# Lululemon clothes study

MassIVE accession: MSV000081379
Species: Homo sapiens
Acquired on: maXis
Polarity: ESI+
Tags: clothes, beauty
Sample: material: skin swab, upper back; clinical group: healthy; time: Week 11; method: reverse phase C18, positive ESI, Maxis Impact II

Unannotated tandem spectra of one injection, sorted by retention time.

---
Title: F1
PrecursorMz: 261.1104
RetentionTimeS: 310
peaks:
  135.118: 17
  161.137: 14
  183.144: 17
  191.106: 15
  194.193: 18
  227.137: 13
  228.167: 15
  261.109: 100

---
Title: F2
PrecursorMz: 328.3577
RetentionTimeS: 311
peaks:
  97.071: 11
  127.076: 13
  147.118: 10
  183.109: 10
  186.097: 12
  191.112: 11
  193.155: 9
  195.136: 9
  227.054: 11
  293.187: 13
  293.227: 9
  311.183: 11
  311.221: 12
  328.358: 100

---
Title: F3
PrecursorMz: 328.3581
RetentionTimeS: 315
peaks:
  81.073: 17
  109.100: 14
  121.101: 17
  130.033: 15
  148.128: 18
  155.106: 15
  243.095: 18
  251.213: 14
  259.025: 20
  268.262: 32
  286.162: 14
  288.153: 15
  295.226: 14
  328.357: 100

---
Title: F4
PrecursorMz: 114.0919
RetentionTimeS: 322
peaks:
  114.056: 14
  114.091: 100

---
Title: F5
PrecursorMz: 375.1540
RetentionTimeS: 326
peaks:
  105.035: 16
  135.083: 9
  149.038: 21
  149.061: 100
  150.063: 19
  151.115: 11
  153.111: 9
  215.126: 11
  244.871: 9
  249.049: 9
  259.134: 10
  260.151: 10
  341.257: 9
  359.272: 12

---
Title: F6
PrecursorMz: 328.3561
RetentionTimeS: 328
peaks:
  93.069: 11
  98.987: 11
  109.103: 10
  143.106: 12
  175.151: 16
  184.183: 12
  217.203: 13
  255.118: 16
  291.232: 10
  303.151: 10
  306.671: 11
  311.218: 12
  326.343: 12
  328.355: 100

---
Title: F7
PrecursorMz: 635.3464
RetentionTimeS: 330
peaks:
  111.091: 10
  175.113: 10
  213.111: 12
  224.157: 11
  246.143: 10
  273.165: 11
  309.192: 12
  388.258: 11
  411.242: 11
  494.781: 11
  599.377: 10
  633.376: 18
  633.427: 12
  635.340: 100

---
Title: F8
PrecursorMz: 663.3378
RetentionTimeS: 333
peaks:
  227.132: 15
  249.104: 15
  339.126: 11
  345.784: 12
  347.215: 10
  401.181: 13
  427.235: 10
  437.210: 10
  475.227: 11
  476.228: 12
  493.300: 12
  661.354: 14
  661.398: 12
  663.336: 100

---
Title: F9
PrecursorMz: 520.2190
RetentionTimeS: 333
peaks:
  106.040: 38
  127.116: 23
  149.061: 55
  159.056: 21
  233.082: 26
  293.105: 100
  362.251: 29
  387.252: 21
  392.225: 22
  505.315: 25
  514.931: 29
  517.312: 25
  518.285: 26
  520.224: 29

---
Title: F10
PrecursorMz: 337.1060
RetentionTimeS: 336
peaks:
  105.070: 28
  142.129: 19
  152.096: 21
  156.148: 16
  185.127: 19
  193.082: 19
  221.109: 26
  235.084: 24
  243.208: 22
  246.245: 23
  259.205: 21
  263.093: 25
  300.055: 21
  337.106: 100

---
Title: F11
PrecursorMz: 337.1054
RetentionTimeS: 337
peaks:
  110.103: 17
  140.068: 11
  163.076: 16
  173.135: 13
  181.085: 11
  207.126: 15
  263.080: 18
  285.062: 10
  290.172: 17
  300.263: 16
  330.170: 14
  335.168: 14
  335.215: 17
  337.103: 100

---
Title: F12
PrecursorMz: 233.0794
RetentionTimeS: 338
peaks:
  215.238: 22
  217.147: 16
  233.079: 100

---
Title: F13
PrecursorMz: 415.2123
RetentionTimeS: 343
peaks:
  105.064: 21
  107.084: 24
  113.063: 22
  133.067: 100
  179.153: 21
  189.111: 25
  201.157: 23
  205.099: 25
  227.130: 22
  245.139: 21
  281.135: 48
  307.141: 21
  340.156: 22
  369.312: 29

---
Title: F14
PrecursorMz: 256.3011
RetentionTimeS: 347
peaks:
  85.101: 9
  121.110: 9
  122.096: 12
  123.110: 11
  136.118: 11
  142.093: 9
  164.151: 10
  195.182: 8
  219.208: 8
  228.173: 8
  237.152: 14
  237.223: 14
  241.137: 9
  256.298: 100

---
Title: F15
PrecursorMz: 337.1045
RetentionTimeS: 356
peaks:
  146.097: 15
  149.097: 20
  177.109: 23
  179.105: 19
  227.089: 11
  229.204: 16
  291.188: 14
  293.182: 19
  301.219: 15
  318.013: 15
  335.186: 20
  335.227: 22
  335.263: 17
  337.105: 100

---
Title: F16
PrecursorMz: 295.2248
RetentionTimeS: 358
peaks:
  99.045: 60
  101.058: 60
  161.096: 49
  189.164: 58
  201.147: 47
  207.054: 69
  211.172: 71
  219.049: 64
  231.216: 60
  255.233: 93
  265.167: 100
  273.158: 69
  277.146: 67
  277.211: 58

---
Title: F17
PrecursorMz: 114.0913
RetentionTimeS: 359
peaks:
  114.091: 100

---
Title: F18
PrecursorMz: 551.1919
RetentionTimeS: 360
peaks:
  149.061: 100
  163.078: 10
  163.149: 11
  193.086: 32
  194.087: 14
  194.092: 8
  195.091: 17
  219.138: 10
  287.181: 10
  288.127: 9
  294.100: 9
  298.347: 9
  342.099: 17
  450.301: 9

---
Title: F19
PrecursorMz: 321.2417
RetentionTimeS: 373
peaks:
  125.060: 16
  127.039: 27
  150.135: 28
  179.147: 20
  191.111: 28
  193.124: 14
  197.152: 28
  303.188: 23
  304.223: 23
  305.158: 16
  305.203: 20
  305.283: 16
  319.229: 28
  321.241: 100

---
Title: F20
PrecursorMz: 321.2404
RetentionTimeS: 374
peaks:
  97.100: 26
  114.062: 17
  147.069: 32
  163.087: 21
  173.116: 27
  176.119: 24
  181.163: 28
  183.106: 13
  207.166: 19
  263.186: 21
  285.170: 28
  304.188: 21
  319.221: 19
  321.240: 100

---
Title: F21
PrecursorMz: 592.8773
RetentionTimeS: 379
peaks:
  121.063: 56
  133.086: 70
  153.069: 56
  167.114: 54
  177.113: 73
  188.095: 62
  247.203: 79
  259.153: 56
  407.201: 57
  512.410: 81
  517.371: 100
  577.380: 56
  578.376: 75
  591.337: 71

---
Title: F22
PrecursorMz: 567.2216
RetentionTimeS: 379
peaks:
  89.059: 12
  176.994: 11
  247.205: 9
  325.226: 9
  337.153: 9
  432.220: 10
  445.182: 28
  446.183: 13
  475.303: 10
  488.286: 11
  559.880: 13
  564.358: 15
  565.354: 19
  567.219: 100

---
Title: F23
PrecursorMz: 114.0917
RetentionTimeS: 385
peaks:
  114.094: 100

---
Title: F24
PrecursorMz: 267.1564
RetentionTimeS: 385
peaks:
  81.072: 27
  95.078: 26
  98.104: 21
  139.080: 15
  140.082: 27
  149.136: 21
  209.111: 20
  209.212: 32
  233.201: 20
  250.151: 21
  251.226: 28
  263.080: 21
  265.106: 12
  267.155: 100

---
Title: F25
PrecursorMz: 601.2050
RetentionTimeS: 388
peaks:
  101.055: 7
  133.092: 7
  191.073: 7
  233.082: 19
  234.087: 10
  277.097: 10
  298.168: 7
  329.190: 7
  331.260: 8
  381.091: 11
  382.094: 7
  480.168: 9
  589.880: 8
  601.205: 100

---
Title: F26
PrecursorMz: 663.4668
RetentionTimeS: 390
peaks:
  96.088: 9
  134.094: 9
  162.058: 9
  163.048: 8
  183.082: 8
  184.071: 29
  243.046: 8
  247.168: 8
  264.283: 9
  321.075: 9
  337.183: 8
  444.261: 10
  550.348: 9
  663.464: 100

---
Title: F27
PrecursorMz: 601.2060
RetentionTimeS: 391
peaks:
  97.100: 9
  133.087: 15
  193.082: 9
  249.141: 10
  249.163: 9
  277.202: 9
  283.265: 10
  303.168: 9
  353.221: 10
  381.096: 16
  413.227: 10
  416.277: 10
  479.180: 16
  601.206: 100

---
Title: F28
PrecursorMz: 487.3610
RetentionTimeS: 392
peaks:
  89.065: 11
  183.100: 9
  206.058: 12
  217.173: 9
  265.251: 12
  273.145: 10
  283.142: 11
  291.204: 9
  316.218: 9
  346.957: 9
  436.067: 10
  485.283: 13
  485.342: 38
  487.359: 100

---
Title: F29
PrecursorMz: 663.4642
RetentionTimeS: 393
peaks:
  121.101: 4
  127.111: 4
  184.073: 7
  229.170: 4
  265.215: 4
  305.178: 5
  337.091: 4
  370.207: 4
  403.329: 4
  455.258: 4
  455.317: 5
  509.840: 4
  661.430: 6
  663.463: 100

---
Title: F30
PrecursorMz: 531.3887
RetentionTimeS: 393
peaks:
  89.057: 7
  143.108: 12
  145.018: 9
  221.138: 8
  233.081: 7
  245.127: 7
  275.047: 9
  367.213: 9
  398.230: 8
  483.357: 7
  498.456: 7
  528.452: 9
  529.365: 23
  531.383: 100

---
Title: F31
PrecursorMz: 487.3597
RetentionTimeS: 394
peaks:
  90.062: 5
  125.098: 6
  133.087: 9
  190.094: 6
  262.121: 5
  283.176: 5
  292.231: 6
  333.194: 6
  359.186: 6
  433.447: 5
  439.781: 5
  461.770: 5
  485.338: 17
  487.359: 100

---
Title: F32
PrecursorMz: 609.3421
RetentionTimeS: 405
peaks:
  133.101: 7
  139.153: 8
  227.134: 6
  231.177: 7
  244.115: 7
  411.275: 7
  509.410: 14
  510.417: 10
  526.432: 6
  531.389: 39
  532.388: 17
  607.331: 16
  607.380: 9
  609.339: 100

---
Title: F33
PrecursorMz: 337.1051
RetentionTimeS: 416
peaks:
  124.140: 20
  145.097: 11
  157.017: 8
  176.074: 14
  177.074: 9
  210.011: 14
  255.038: 8
  300.131: 12
  301.205: 12
  318.286: 10
  321.171: 7
  328.189: 23
  335.193: 7
  337.104: 100

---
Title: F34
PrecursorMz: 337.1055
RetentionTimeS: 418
peaks:
  95.085: 9
  158.990: 14
  176.068: 14
  207.174: 11
  265.222: 9
  285.109: 13
  327.187: 16
  335.269: 15
  337.103: 100

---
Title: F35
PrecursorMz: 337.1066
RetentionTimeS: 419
peaks:
  89.059: 11
  245.246: 15
  263.234: 12
  304.038: 14
  309.227: 16
  322.918: 11
  328.691: 19
  337.103: 100

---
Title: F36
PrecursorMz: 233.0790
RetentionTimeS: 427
peaks:
  135.969: 17
  197.961: 4
  201.038: 15
  205.995: 9
  233.079: 100

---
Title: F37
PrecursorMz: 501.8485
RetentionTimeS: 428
peaks:
  89.062: 46
  127.151: 42
  133.085: 95
  142.169: 42
  177.116: 78
  215.188: 43
  283.176: 60
  285.282: 78
  289.155: 49
  352.246: 42
  355.218: 39
  362.227: 38
  395.230: 100
  493.342: 42

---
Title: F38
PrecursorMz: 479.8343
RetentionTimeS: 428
peaks:
  89.061: 81
  97.100: 60
  99.116: 51
  127.148: 51
  133.087: 100
  175.095: 55
  197.225: 70
  243.152: 52
  254.141: 75
  283.183: 91
  471.325: 52
  471.826: 57
  477.357: 57
  477.866: 72

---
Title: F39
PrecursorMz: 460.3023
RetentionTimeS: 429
peaks:
  85.105: 15
  89.059: 22
  133.085: 18
  141.083: 15
  157.102: 16
  166.088: 16
  177.111: 19
  177.146: 16
  231.170: 16
  233.073: 16
  241.054: 16
  457.344: 24
  458.352: 36
  460.300: 100

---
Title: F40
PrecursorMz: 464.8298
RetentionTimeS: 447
peaks:
  89.056: 49
  99.116: 26
  117.089: 24
  133.084: 100
  157.969: 25
  179.185: 25
  343.336: 35
  382.192: 25
  383.313: 26
  428.350: 26
  454.833: 25
  456.322: 44
  456.819: 53
  457.322: 29

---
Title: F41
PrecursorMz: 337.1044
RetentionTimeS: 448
peaks:
  179.033: 9
  179.145: 7
  265.106: 12
  318.126: 6
  319.225: 9
  321.278: 9
  332.090: 12
  335.186: 12
  335.233: 11
  335.284: 11
  337.106: 100

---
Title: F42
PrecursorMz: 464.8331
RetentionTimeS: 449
peaks:
  89.063: 88
  100.118: 70
  131.070: 65
  166.083: 60
  177.113: 100
  178.120: 55
  188.101: 55
  232.125: 60
  298.175: 60
  333.154: 55
  337.080: 55
  383.322: 62
  384.308: 62
  437.258: 60

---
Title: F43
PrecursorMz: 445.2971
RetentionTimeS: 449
peaks:
  107.071: 15
  128.150: 15
  141.159: 17
  151.139: 14
  177.116: 19
  210.117: 18
  234.080: 15
  266.177: 14
  269.187: 20
  289.163: 15
  297.075: 19
  311.174: 15
  442.805: 21
  445.298: 100

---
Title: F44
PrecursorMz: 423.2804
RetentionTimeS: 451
peaks:
  85.103: 58
  89.058: 53
  177.114: 38
  180.060: 44
  183.098: 41
  233.145: 35
  281.222: 48
  307.674: 55
  403.193: 35
  406.363: 48
  420.799: 47
  421.256: 48
  421.290: 62
  423.284: 100

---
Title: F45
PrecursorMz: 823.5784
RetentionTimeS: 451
peaks:
  139.153: 2
  177.109: 2
  341.140: 2
  351.233: 2
  367.228: 2
  375.194: 2
  579.382: 2
  651.486: 2
  673.320: 2
  738.973: 2
  819.623: 3
  820.627: 3
  821.548: 2
  823.576: 100

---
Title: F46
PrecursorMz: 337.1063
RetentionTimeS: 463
peaks:
  138.158: 4
  147.054: 21
  187.151: 22
  189.172: 16
  206.962: 4
  314.131: 14
  319.188: 12
  319.277: 14
  335.159: 6
  335.206: 9
  337.105: 100

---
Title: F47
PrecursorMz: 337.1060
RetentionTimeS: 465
peaks:
  123.117: 15
  151.041: 7
  161.880: 7
  183.208: 10
  212.012: 14
  221.022: 17
  284.275: 10
  303.299: 16
  335.183: 11
  335.258: 9
  337.102: 100

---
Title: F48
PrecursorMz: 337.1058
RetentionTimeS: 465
peaks:
  107.088: 11
  209.079: 8
  249.050: 6
  251.239: 6
  317.207: 11
  322.085: 3
  333.772: 7
  335.167: 16
  337.106: 100

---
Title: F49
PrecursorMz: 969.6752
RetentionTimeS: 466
peaks:
  175.039: 16
  181.012: 16
  233.179: 17
  251.791: 17
  265.167: 17
  291.221: 21
  299.169: 23
  337.113: 17
  456.674: 20
  530.294: 23
  552.334: 16
  822.580: 19
  890.651: 17
  969.665: 100

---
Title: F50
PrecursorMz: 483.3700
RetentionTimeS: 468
peaks:
  97.059: 11
  97.102: 15
  109.105: 15
  172.102: 13
  179.036: 11
  189.104: 14
  200.145: 11
  221.222: 15
  281.293: 11
  383.332: 14
  405.373: 14
  481.360: 16
  481.518: 11
  483.369: 100

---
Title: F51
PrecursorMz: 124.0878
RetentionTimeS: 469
peaks:
  91.059: 23
  124.087: 100

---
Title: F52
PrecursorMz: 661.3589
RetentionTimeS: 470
peaks:
  117.094: 5
  193.132: 5
  244.131: 5
  261.113: 4
  266.107: 6
  291.153: 4
  307.123: 5
  417.737: 6
  480.057: 4
  541.403: 13
  542.412: 9
  542.521: 4
  657.425: 5
  661.356: 100

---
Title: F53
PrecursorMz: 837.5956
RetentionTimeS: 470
peaks:
  115.077: 15
  163.091: 15
  184.069: 17
  233.127: 21
  274.180: 15
  445.289: 19
  447.250: 16
  524.381: 15
  717.511: 26
  718.519: 18
  736.523: 17
  775.519: 15
  835.562: 20
  837.588: 100

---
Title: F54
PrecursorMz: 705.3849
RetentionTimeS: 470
peaks:
  128.071: 4
  133.087: 4
  184.069: 4
  259.077: 5
  373.109: 4
  507.428: 5
  525.841: 5
  585.433: 13
  586.434: 9
  605.465: 5
  626.486: 5
  683.386: 5
  702.472: 5
  705.382: 100

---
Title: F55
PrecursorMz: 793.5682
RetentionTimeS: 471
peaks:
  184.061: 16
  243.173: 18
  322.224: 17
  327.216: 15
  337.245: 15
  338.113: 15
  423.341: 16
  425.310: 17
  535.314: 17
  621.448: 18
  673.355: 17
  673.482: 40
  693.494: 28
  793.559: 100

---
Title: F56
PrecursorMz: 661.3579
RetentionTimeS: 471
peaks:
  85.101: 11
  190.053: 9
  261.081: 9
  261.115: 12
  280.261: 8
  283.108: 9
  307.231: 8
  311.273: 9
  316.084: 11
  325.992: 8
  505.319: 10
  541.410: 37
  582.410: 9
  661.356: 100

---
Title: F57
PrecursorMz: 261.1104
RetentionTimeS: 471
peaks:
  107.079: 100
  172.211: 24
  199.027: 84
  209.878: 80
  218.884: 100
  220.106: 60

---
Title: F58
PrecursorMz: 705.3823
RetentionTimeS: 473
peaks:
  133.083: 5
  184.075: 5
  229.102: 7
  267.166: 5
  283.173: 5
  293.142: 6
  361.263: 5
  585.436: 10
  586.435: 8
  605.447: 6
  625.448: 5
  703.433: 10
  703.477: 8
  705.385: 100

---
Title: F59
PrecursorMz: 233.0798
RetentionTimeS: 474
peaks:
  174.987: 25
  184.083: 24
  189.116: 16
  233.081: 100

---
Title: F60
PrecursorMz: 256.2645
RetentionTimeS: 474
peaks:
  107.088: 100
  109.100: 50
  139.998: 65
  158.053: 77
  158.075: 23
  192.789: 23
  209.135: 77
  221.115: 85
  233.901: 96
  252.918: 100

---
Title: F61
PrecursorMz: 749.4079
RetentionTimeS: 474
peaks:
  225.056: 7
  251.170: 5
  267.151: 5
  268.293: 7
  309.127: 5
  365.137: 5
  480.308: 5
  629.462: 20
  630.467: 14
  648.476: 8
  649.481: 6
  705.402: 6
  747.664: 5
  749.409: 100

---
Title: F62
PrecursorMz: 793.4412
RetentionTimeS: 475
peaks:
  95.045: 9
  133.083: 10
  184.135: 8
  296.201: 7
  310.126: 8
  315.165: 8
  338.109: 12
  425.188: 7
  515.831: 8
  673.482: 18
  674.497: 13
  693.515: 7
  706.498: 9
  793.438: 100

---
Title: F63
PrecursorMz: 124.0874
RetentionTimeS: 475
peaks:
  123.088: 16
  124.089: 100
  124.113: 22
  124.253: 4

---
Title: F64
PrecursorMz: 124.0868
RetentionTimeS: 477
peaks:
  83.092: 23
  107.141: 12
  124.086: 100

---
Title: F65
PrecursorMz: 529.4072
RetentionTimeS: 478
peaks:
  122.105: 9
  127.108: 9
  183.138: 11
  228.995: 9
  234.013: 9
  274.143: 9
  342.974: 9
  379.258: 8
  394.234: 11
  449.369: 8
  488.348: 8
  527.184: 9
  527.364: 8
  529.406: 100

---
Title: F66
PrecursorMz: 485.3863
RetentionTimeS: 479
peaks:
  81.020: 9
  115.077: 10
  115.114: 8
  117.089: 7
  125.093: 10
  127.149: 12
  149.065: 13
  173.155: 12
  175.129: 11
  175.168: 9
  242.143: 9
  261.109: 8
  443.299: 9
  485.380: 100

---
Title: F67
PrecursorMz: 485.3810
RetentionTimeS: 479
peaks:
  101.098: 14
  107.071: 12
  117.093: 13
  158.962: 11
  186.144: 13
  191.172: 12
  211.103: 13
  217.047: 14
  241.143: 11
  242.137: 11
  400.713: 11
  426.353: 13
  467.315: 11
  485.379: 100

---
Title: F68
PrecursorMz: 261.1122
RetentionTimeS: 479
peaks:
  208.979: 11
  209.154: 25
  227.128: 14
  238.882: 23
  261.110: 100

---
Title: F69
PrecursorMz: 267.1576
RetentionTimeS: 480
peaks:
  184.992: 18
  209.855: 17
  250.255: 19
  251.163: 25
  265.264: 18
  267.155: 100

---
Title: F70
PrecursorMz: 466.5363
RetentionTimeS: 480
peaks:
  101.066: 15
  133.107: 22
  177.164: 20
  187.140: 17
  195.066: 12
  203.178: 11
  209.143: 15
  217.202: 17
  223.124: 11
  261.184: 13
  324.139: 17
  425.975: 14
  434.364: 15
  466.533: 100

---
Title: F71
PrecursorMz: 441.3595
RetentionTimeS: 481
peaks:
  109.063: 24
  127.111: 24
  175.148: 22
  182.202: 19
  184.197: 19
  261.117: 17
  267.156: 20
  273.993: 18
  352.082: 19
  387.381: 18
  438.477: 23
  439.310: 17
  439.343: 21
  441.354: 100

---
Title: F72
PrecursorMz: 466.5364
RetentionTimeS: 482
peaks:
  101.061: 15
  183.101: 13
  217.197: 14
  223.059: 16
  240.276: 13
  243.279: 15
  267.153: 10
  313.279: 11
  321.185: 14
  331.090: 8
  347.259: 9
  396.377: 9
  408.196: 10
  466.534: 100

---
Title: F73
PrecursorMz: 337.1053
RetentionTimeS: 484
peaks:
  96.086: 10
  128.990: 11
  151.102: 12
  161.863: 2
  177.074: 7
  185.222: 8
  221.008: 14
  306.021: 12
  321.277: 8
  335.221: 14
  335.283: 6
  337.105: 100

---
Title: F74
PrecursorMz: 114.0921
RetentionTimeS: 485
peaks:
  96.082: 18
  114.091: 100

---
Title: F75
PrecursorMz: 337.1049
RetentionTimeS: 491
peaks:
  193.958: 11
  203.020: 9
  205.085: 8
  217.080: 7
  294.124: 6
  335.223: 10
  337.108: 100

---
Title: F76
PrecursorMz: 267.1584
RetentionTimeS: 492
peaks:
  125.136: 25
  189.121: 21
  261.912: 16
  265.129: 20
  267.156: 100

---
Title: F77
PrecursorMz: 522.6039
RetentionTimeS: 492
peaks:
  99.049: 68
  101.097: 54
  115.101: 62
  135.100: 60
  173.148: 70
  211.854: 52
  214.153: 74
  217.138: 52
  221.151: 52
  296.311: 68
  311.288: 100
  313.304: 68
  391.250: 64
  520.356: 64

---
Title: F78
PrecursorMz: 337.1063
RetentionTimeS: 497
peaks:
  189.088: 10
  211.172: 7
  277.935: 5
  293.131: 7
  298.309: 8
  302.180: 6
  332.311: 7
  333.747: 5
  334.814: 3
  335.188: 12
  337.103: 100

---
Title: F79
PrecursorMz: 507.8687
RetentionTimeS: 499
peaks:
  89.058: 100
  89.082: 72
  117.075: 57
  161.129: 57
  177.117: 73
  179.126: 58
  210.118: 67
  221.133: 72
  232.131: 95
  292.221: 57
  333.198: 60
  334.179: 57
  371.235: 63
  499.350: 77

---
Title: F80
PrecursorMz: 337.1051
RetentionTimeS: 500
peaks:
  119.087: 12
  123.080: 5
  127.149: 11
  184.884: 7
  212.120: 11
  298.333: 7
  335.177: 8
  337.103: 100

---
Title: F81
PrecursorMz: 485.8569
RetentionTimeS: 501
peaks:
  97.102: 52
  99.043: 52
  133.085: 54
  175.105: 57
  177.113: 100
  233.110: 48
  336.265: 63
  352.208: 52
  385.341: 56
  435.236: 51
  464.238: 49
  474.858: 57
  477.361: 52
  477.839: 49

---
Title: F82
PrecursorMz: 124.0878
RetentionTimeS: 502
peaks:
  102.840: 10
  124.086: 100

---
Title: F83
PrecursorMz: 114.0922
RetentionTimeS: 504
peaks:
  113.074: 21
  114.033: 17
  114.091: 100

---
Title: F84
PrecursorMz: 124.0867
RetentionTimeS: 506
peaks:
  113.137: 6
  124.086: 100

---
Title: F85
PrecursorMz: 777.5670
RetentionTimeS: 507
peaks:
  176.143: 18
  215.153: 22
  233.088: 20
  249.028: 17
  269.818: 16
  357.174: 17
  400.742: 20
  411.295: 17
  587.372: 19
  642.071: 24
  699.495: 16
  773.342: 20
  773.566: 16
  777.571: 100

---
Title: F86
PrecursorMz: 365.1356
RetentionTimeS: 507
peaks:
  129.953: 4
  187.151: 13
  243.099: 20
  317.310: 9
  320.265: 21
  324.061: 21
  326.180: 25
  362.686: 15
  363.073: 14
  363.202: 14
  365.135: 100

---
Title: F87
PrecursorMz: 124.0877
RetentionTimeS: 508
peaks:
  123.095: 3
  123.969: 11
  124.038: 15
  124.058: 10
  124.088: 100

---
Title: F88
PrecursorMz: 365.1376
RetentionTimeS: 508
peaks:
  149.063: 16
  151.095: 16
  226.950: 10
  240.120: 15
  291.108: 4
  331.338: 9
  343.173: 13
  363.178: 11
  365.135: 100

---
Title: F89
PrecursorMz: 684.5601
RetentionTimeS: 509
peaks:
  87.045: 29
  115.114: 25
  157.127: 23
  174.153: 33
  175.134: 25
  177.117: 21
  203.130: 22
  271.229: 21
  301.211: 24
  415.026: 23
  429.273: 22
  527.266: 24
  676.510: 26
  684.561: 100

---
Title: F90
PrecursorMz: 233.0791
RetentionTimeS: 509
peaks:
  120.080: 30
  185.889: 23
  191.084: 30
  204.104: 20
  233.079: 100

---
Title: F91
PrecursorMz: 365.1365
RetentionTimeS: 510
peaks:
  181.055: 20
  227.133: 15
  312.764: 15
  319.068: 18
  363.212: 19
  365.137: 100
